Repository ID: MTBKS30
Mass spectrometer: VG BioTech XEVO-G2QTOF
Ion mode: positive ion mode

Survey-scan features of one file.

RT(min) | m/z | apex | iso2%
3.86 | 1006.366 | 4.3e2 | -
3.87 | 650.141 | 6.3e2 | -
3.87 | 980.376 | 6.2e2 | -
3.87 | 666.205 | 4.9e2 | -
3.87 | 1164.316 | 4.7e2 | -
3.87 | 1112.434 | 1.0e3 | -
3.87 | 835.273 | 4.5e2 | -
3.87 | 632.216 | 1.1e3 | -
3.87 | 1037.412 | 8.5e2 | -
3.87 | 1112.423 | 8.5e2 | -
3.87 | 1036.440 | 4.9e2 | -
3.88 | 1112.458 | 5.6e2 | -
3.88 | 834.274 | 1.1e3 | -
3.88 | 666.220 | 8.9e2 | -
3.88 | 1180.470 | 5.9e2 | -
3.88 | 1044.391 | 4.3e2 | -
3.88 | 649.275 | 4.8e2 | -
3.89 | 649.143 | 1.4e3 | -
3.89 | 1112.438 | 9.9e2 | -
3.89 | 1180.451 | 5.8e2 | -
3.89 | 780.255 | 9.4e2 | -
3.89 | 604.248 | 4.2e2 | -
3.89 | 649.155 | 9.0e2 | -
3.89 | 1016.303 | 6.4e2 | -
3.90 | 225.151 | 1.4e3 | -
3.90 | 834.286 | 5.9e2 | -
3.90 | 1124.384 | 1.0e3 | -
3.90 | 968.351 | 6.2e2 | -
3.90 | 1258.364 | 5.6e2 | -
3.90 | 653.221 | 4.9e2 | -
3.90 | 315.145 | 5.0e2 | -
3.91 | 1016.318 | 1.2e3 | -
3.91 | 588.255 | 4.7e2 | -
3.91 | 606.279 | 5.4e2 | -
3.91 | 1125.418 | 4.9e2 | -
3.91 | 1044.421 | 5.1e2 | -
3.91 | 1074.415 | 9.6e2 | -
3.92 | 303.047 | 4.5e2 | -
3.92 | 1258.377 | 4.4e2 | -
3.92 | 1124.396 | 1.1e3 | -
